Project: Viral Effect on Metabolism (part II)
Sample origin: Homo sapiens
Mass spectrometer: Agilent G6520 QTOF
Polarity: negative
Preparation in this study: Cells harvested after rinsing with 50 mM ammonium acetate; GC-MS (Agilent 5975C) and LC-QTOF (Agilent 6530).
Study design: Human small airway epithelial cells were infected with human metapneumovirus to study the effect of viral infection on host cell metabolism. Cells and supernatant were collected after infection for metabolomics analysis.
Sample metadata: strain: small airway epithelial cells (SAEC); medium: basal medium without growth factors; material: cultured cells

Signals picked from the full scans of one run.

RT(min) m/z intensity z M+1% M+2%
1.80 513.286 1.7e3 - - -
1.80 531.285 1.7e3 - - -
1.80 583.347 1.7e3 - - -
1.80 420.249 1.7e3 - - -
1.80 750.543 1.7e3 - - -
1.80 262.073 1.6e3 - - -
1.80 757.434 1.6e3 - - -
1.80 545.302 1.5e3 - - -
1.80 457.279 1.5e3 - - -
1.80 516.284 1.4e3 - - -
1.80 501.278 1.4e3 - - -
1.80 497.279 1.3e3 - - -
1.80 289.119 1.3e3 - - -
1.80 514.279 1.3e3 - - -
1.80 593.335 1.3e3 - - -
1.80 543.299 1.3e3 - - -
1.80 618.354 1.2e3 - - -
1.80 645.445 1.2e3 - - -
1.80 668.426 1.0e3 - - -
1.80 629.363 9.9e2 - - -
1.80 597.358 9.9e2 - - -
1.80 265.143 9.6e2 - - -
1.82 487.283 3.0e3 - - -
1.82 274.054 2.7e3 - - -
1.82 230.987 2.4e3 - - -
1.82 257.047 2.4e3 - - -
1.82 752.540 1.9e3 1 44 -
1.82 557.320 1.5e3 - - -
1.82 237.091 1.5e3 - - -
1.82 261.127 1.4e3 - - -
1.82 491.287 1.3e3 - - -
1.82 580.351 1.2e3 - - -
1.82 610.354 1.2e3 - - -
1.82 369.103 1.1e3 - - -
1.82 134.973 1.1e3 - - -
1.82 530.963 9.7e2 - - -
1.82 563.352 9.7e2 - - -
1.82 611.346 9.6e2 - - -
1.83 794.949 2.7e3 - - -
1.83 304.170 2.2e3 - - -
1.83 517.286 2.2e3 - - -
1.83 192.070 1.8e3 - - -
1.83 894.943 1.7e3 - - -
1.83 554.335 1.6e3 - - -
1.83 795.547 1.6e3 - - -
1.83 472.260 1.4e3 - - -
1.83 388.137 1.3e3 - - -
1.83 693.429 1.2e3 - - -
1.83 730.524 1.2e3 - - -
1.83 758.561 1.1e3 - - -
1.83 480.972 9.8e2 - - -
1.85 435.281 2.6e3 - - -
1.85 204.913 2.1e3 - - -
1.85 450.310 1.5e3 - - -
1.85 364.239 1.5e3 - - -
1.85 273.015 1.1e3 - - -
1.87 777.575 2.5e3 - - -
1.87 365.231 1.7e3 - - -
1.87 511.313 1.6e3 - - -
1.87 599.500 1.6e3 1 46 -
1.87 194.940 1.5e3 - - -
1.87 716.524 9.9e2 - - -
1.88 188.940 2.7e3 - - -
1.88 570.465 1.9e3 1 58 -
1.88 347.211 1.6e3 - - -
1.88 419.249 1.3e3 - - -
1.88 693.443 1.2e3 - - -
1.90 682.587 1.6e3 1 65 -
1.90 406.247 1.3e3 - - -
1.90 544.450 1.1e3 - - -
1.90 680.573 1.1e3 - - -
1.92 494.301 1.8e3 - - -
1.92 457.285 1.3e3 - - -
1.92 537.341 1.0e3 - - -
1.93 583.355 1.6e3 - - -
1.93 684.595 1.1e3 - - -
1.93 537.331 1.0e3 - - -
1.93 597.518 1.0e3 - - -
1.95 477.329 1.1e3 - - -
1.95 225.079 1.0e3 - - -
1.97 646.611 2.3e3 1 50 -
1.97 556.330 1.3e3 - - -
1.97 446.276 1.2e3 - - -
1.98 463.297 1.9e3 - - -
1.98 648.628 1.4e3 1 50 -
2.00 253.075 1.6e3 - - -
2.00 508.472 1.5e3 1 40 -
2.02 365.237 1.6e3 - - -
2.02 390.327 1.0e3 - - -
2.03 473.282 2.7e3 - - -
2.03 119.136 1.1e3 - - -
2.03 756.529 9.9e2 - - -
2.05 534.487 3.1e3 1 39 -
2.05 309.255 2.4e3 1 23 -
2.05 166.048 2.2e3 - - -
2.05 314.078 2.1e3 - - -
2.05 249.016 1.9e3 - - -
2.05 297.046 1.7e3 - - -
2.05 417.267 1.3e3 - - -
2.05 315.079 1.0e3 - - -
2.05 399.312 1.0e3 - - -
2.07 242.177 1.9e3 - - -
2.07 149.010 1.7e3 - - -
2.07 91.023 1.5e3 - - -
2.07 698.531 1.3e3 - - -
2.07 344.173 1.3e3 - - -
2.07 313.274 1.1e3 - - -
2.07 342.308 1.0e3 - - -
2.07 115.040 1.0e3 - - -
2.08 337.329 2.1e3 - - -
2.08 240.061 1.8e3 - - -
2.08 802.584 1.7e3 1 63 -
2.08 594.508 1.2e3 - - -
2.08 644.596 1.2e3 - - -
2.08 834.588 1.1e3 - - -
2.08 401.322 1.1e3 - - -
2.08 445.361 1.0e3 - - -
2.08 758.550 9.6e2 - - -
2.10 241.061 1.2e3 - - -
2.10 299.118 1.2e3 - - -
2.10 459.375 1.1e3 - - -
2.10 599.530 1.0e3 - - -
2.10 369.278 9.7e2 - - -
2.10 420.256 9.6e2 - - -
2.12 343.320 2.2e3 - - -
2.12 315.075 1.3e3 - - -
2.12 225.086 1.2e3 - - -
2.12 510.486 1.0e3 - - -
2.13 148.040 1.4e3 - - -
2.13 265.252 1.3e3 - - -
2.15 598.538 1.8e3 - - -
2.15 359.165 1.0e3 - - -
2.15 221.087 9.8e2 - - -
2.17 373.293 1.7e3 - - -
2.17 341.116 1.5e3 - - -
2.17 706.631 1.1e3 1 59 -
2.17 279.124 1.1e3 - - -
2.17 279.234 9.9e2 - - -
2.18 133.065 2.3e3 - - -
2.18 390.810 1.2e3 - - -
2.20 265.112 1.9e3 - - -
2.20 233.188 1.8e3 - - -
2.20 365.260 1.6e3 - - -
2.22 247.170 1.6e3 - - -
2.22 339.194 1.0e3 - - -
2.23 388.814 1.6e3 - - -
2.23 299.114 1.1e3 - - -
2.25 123.012 2.8e3 - - -
2.25 212.075 1.9e3 - - -
2.25 179.056 1.9e3 - - -
2.25 144.045 1.7e3 - - -
2.25 386.817 1.5e3 - - -
2.25 352.855 1.4e3 - - -
2.25 354.853 1.3e3 - - -
2.25 347.011 1.1e3 - - -
2.25 419.243 1.0e3 - - -
2.27 367.105 2.0e3 - - -
2.27 390.812 1.0e3 - - -
2.28 725.508 1.8e3 - - -
2.28 220.067 1.4e3 - - -
2.28 399.114 1.3e3 - - -
2.28 880.576 1.2e3 - - -
2.30 174.956 2.1e3 - - -
2.30 828.575 1.9e3 - - -
2.30 797.547 1.7e3 - - -
2.30 341.110 1.7e3 - - -
2.30 808.599 1.4e3 - - -
2.30 934.618 1.3e3 - - -
2.30 271.032 1.1e3 - - -
2.30 695.463 1.1e3 - - -
2.30 906.586 1.1e3 1 61 -
2.30 728.523 1.1e3 - - -
2.30 773.582 1.0e3 - - -
2.30 769.521 1.0e3 - - -
2.30 714.527 9.8e2 - - -
2.32 173.957 2.6e3 - - -
2.32 202.054 1.9e3 - - -
2.32 742.530 1.3e3 - - -
2.32 291.101 1.3e3 - - -
2.32 232.924 1.3e3 - - -
2.32 285.267 1.2e3 - - -
2.32 261.059 1.2e3 - - -
2.32 181.072 1.1e3 - - -
2.32 856.594 1.1e3 - - -
2.32 365.111 1.0e3 - - -
2.33 155.947 2.4e3 - - -
2.33 183.007 2.0e3 - - -
2.33 293.180 1.5e3 - - -
2.33 365.265 1.5e3 - - -
2.33 156.948 1.4e3 - - -
2.33 351.096 1.2e3 - - -
2.33 196.995 1.2e3 - - -
2.33 840.008 9.7e2 - - -
2.33 1010.025 9.6e2 - - -
2.35 715.974 2.6e3 1 21 -
2.35 265.147 2.5e3 - - -
2.35 221.027 2.1e3 - - -
2.35 297.151 1.6e3 - - -
2.35 138.020 1.4e3 - - -
2.35 691.976 1.3e3 - - -
2.35 257.237 1.1e3 - - -
2.35 282.251 1.1e3 - - -
2.35 306.998 1.1e3 - - -
2.35 767.004 1.0e3 - - -
2.35 1016.993 9.9e2 - - -
2.37 882.997 3.0e3 1 25 -
2.37 1034.990 2.9e3 - - -
2.37 137.028 2.9e3 - - -
2.37 269.247 2.3e3 - - -
2.37 826.530 2.2e3 1 48 -
2.37 115.076 2.1e3 - - -
2.37 854.566 2.1e3 - - -
2.37 339.200 1.8e3 - - -
2.37 783.005 1.5e3 - - -
2.37 605.996 1.4e3 - - -
2.37 866.007 1.3e3 - - -
2.37 242.175 1.3e3 - - -
2.37 279.230 1.3e3 - - -
2.37 257.240 1.3e3 - - -
2.37 242.218 1.1e3 - - -
2.37 367.356 1.1e3 - - -
2.37 693.972 9.9e2 - - -
2.37 228.204 9.7e2 - - -
2.37 812.546 9.7e2 - - -
2.38 645.450 2.8e3 1 45 -
2.38 618.482 2.6e3 - - -
2.38 814.557 2.4e3 1 46 -
2.38 831.598 2.3e3 - - -
2.38 834.607 2.2e3 - - -
2.38 657.482 1.9e3 - - -
2.38 685.516 1.8e3 - - -
2.38 659.501 1.7e3 - - -
2.38 642.484 1.7e3 - - -
2.38 727.992 1.6e3 - - -
2.38 658.489 1.6e3 - - -
2.38 840.570 1.5e3 - - -
2.38 669.449 1.5e3 - - -
2.38 829.581 1.3e3 - - -
2.38 129.091 1.3e3 - - -
2.38 785.577 1.2e3 - - -
2.38 213.184 1.0e3 - - -
2.38 1031.980 9.9e2 - - -
2.38 807.990 9.9e2 - - -
2.40 842.585 3.0e3 - - -
2.40 736.521 3.0e3 - - -
2.40 735.534 2.8e3 - - -
2.40 388.156 2.3e3 - - -
2.40 734.537 2.3e3 - - -
2.40 687.532 1.5e3 - - -
2.40 211.133 1.3e3 - - -
2.40 638.449 1.1e3 - - -
2.40 185.154 1.1e3 - - -
2.40 614.452 1.0e3 - - -
2.42 745.554 2.8e3 - - -
2.42 482.323 2.6e3 - - -
2.42 746.523 2.1e3 - - -
2.42 581.367 1.9e3 - - -
2.42 552.328 1.8e3 - - -
2.42 278.175 1.5e3 - - -
2.42 542.344 1.3e3 - - -
2.42 583.352 1.0e3 - - -
2.43 433.294 2.4e3 1 28 -
2.43 407.276 1.5e3 1 36 -
2.45 296.082 1.9e3 - - -
2.45 194.941 1.2e3 - - -
2.45 188.939 1.1e3 - - -
2.47 356.102 2.0e3 - - -
2.47 176.983 1.6e3 - - -
2.48 720.498 2.0e3 1 61 -
2.48 173.958 1.1e3 - - -
2.48 204.912 1.0e3 - - -
2.52 670.479 2.3e3 1 56 -
2.52 365.265 1.3e3 - - -
2.52 138.941 1.2e3 - - -
2.52 287.100 1.1e3 - - -
2.55 644.463 2.6e3 2 119 -
2.55 660.459 2.6e3 1 44 -
2.55 894.944 2.3e3 - - -
2.57 269.247 1.2e3 - - -
2.58 732.516 1.3e3 1 56 54
2.58 255.025 1.1e3 - - -
2.58 730.951 1.1e3 - - -
2.58 395.258 1.1e3 - - -
2.58 409.276 1.0e3 - - -
2.60 544.964 2.7e3 - - -
2.60 339.031 1.5e3 - - -
2.60 194.938 1.1e3 - - -
2.60 307.008 9.9e2 - - -
2.62 430.973 2.7e3 - - -
2.62 380.974 2.5e3 - - -
2.62 287.102 1.3e3 - - -
2.62 680.953 1.2e3 - - -
2.63 744.951 3.1e3 1 17 -
2.63 494.968 2.8e3 - - -
2.63 202.052 1.0e3 - - -
2.65 194.987 1.1e3 - - -
2.65 262.076 9.7e2 - - -
2.67 380.976 2.8e3 - - -
2.67 764.543 1.2e3 - - -
2.67 289.078 1.1e3 - - -
2.67 630.961 9.6e2 - - -
2.68 255.029 1.1e3 - - -
2.70 286.102 2.5e3 - - -
2.70 244.986 1.0e3 - - -
2.70 269.045 9.7e2 - - -
2.72 558.318 1.1e3 - - -
2.73 444.971 2.4e3 - - -
2.73 564.400 1.8e3 1 51 -
2.73 365.262 1.6e3 - - -
2.73 580.960 1.3e3 - - -
2.73 659.510 1.3e3 - - -
2.73 218.033 1.3e3 - - -
2.73 248.054 9.9e2 - - -
2.73 325.026 9.7e2 - - -
2.75 594.962 2.8e3 - - -
2.75 822.536 2.2e3 - - -
2.75 530.291 1.8e3 - - -
2.75 530.965 1.6e3 - - -
2.75 820.545 1.5e3 - - -
2.77 819.523 2.5e3 - - -
2.78 311.170 1.3e3 - - -
2.78 562.385 1.2e3 - - -
2.80 181.068 9.6e2 - - -
2.82 759.524 9.9e2 - - -
2.83 480.968 1.9e3 - - -
2.83 534.356 1.2e3 - - -
2.85 741.475 3.0e3 - - -
2.85 765.472 1.1e3 - - -
2.87 344.980 1.9e3 - - -
2.87 706.993 1.3e3 - - -
2.88 693.467 2.4e3 1 28 -
2.88 715.472 1.7e3 - - -
2.90 351.222 1.4e3 - - -
2.90 269.245 1.2e3 - - -
2.90 439.273 1.1e3 - - -
2.90 395.248 1.1e3 - - -
2.90 359.117 9.8e2 - - -
2.92 691.454 2.6e3 1 46 -
2.92 528.308 1.5e3 - - -
2.93 321.208 1.7e3 - - -
2.95 381.232 1.9e3 - - -
2.95 425.257 1.3e3 1 34 -
2.97 165.020 1.5e3 - - -
2.98 307.193 2.5e3 1 24 -
2.98 526.290 1.6e3 1 52 -
2.98 368.977 1.6e3 - - -
2.98 239.076 1.4e3 - - -
2.98 176.984 1.4e3 - - -
2.98 458.265 1.3e3 - - -
2.98 377.233 1.3e3 - - -
3.00 323.194 1.6e3 - - -
3.00 361.005 1.5e3 - - -
3.02 353.199 2.8e3 - - -
3.02 394.975 2.5e3 - - -
3.02 441.255 1.2e3 - - -
3.03 397.228 2.1e3 - - -
3.03 218.036 1.3e3 - - -
3.03 485.275 1.1e3 - - -
3.05 498.260 9.8e2 - - -
3.07 438.295 2.7e3 1 30 -
3.07 132.997 1.0e3 - - -
3.07 441.249 9.8e2 - - -
3.08 279.164 2.4e3 - - -
3.08 211.065 1.7e3 - - -
3.10 279.162 2.5e3 - - -
3.10 474.262 2.3e3 - - -
3.10 407.277 9.9e2 - - -
3.13 153.017 1.5e3 - - -
3.13 125.014 1.2e3 - - -
3.13 401.114 1.1e3 - - -
3.15 412.135 1.1e3 - - -
3.17 393.372 1.7e3 - - -
3.17 818.582 1.4e3 - - -
3.18 251.144 2.3e3 - - -
3.18 274.055 1.5e3 - - -
3.20 367.356 2.9e3 1 29 -
3.20 125.018 1.3e3 - - -
3.22 275.053 1.2e3 - - -
3.25 365.340 2.5e3 1 39 -
3.25 289.073 1.0e3 - - -
3.25 287.094 9.9e2 - - -
3.27 341.269 2.5e3 - - -
3.27 218.034 1.7e3 - - -
3.27 345.088 1.2e3 - - -
3.27 882.991 1.0e3 - - -
3.28 183.012 1.5e3 - - -
3.28 339.326 1.3e3 - - -
3.28 521.330 1.3e3 - - -
3.28 181.067 1.1e3 - - -
3.28 478.289 1.1e3 - - -
3.30 274.052 1.6e3 - - -
3.32 237.100 1.4e3 - - -
3.32 244.985 1.3e3 - - -
3.32 307.082 1.1e3 - - -
3.32 607.381 9.6e2 - - -
3.33 448.261 1.2e3 - - -
3.33 287.100 1.2e3 - - -
3.35 337.310 1.5e3 - - -
3.37 257.046 1.6e3 - - -
3.38 355.283 1.4e3 - - -
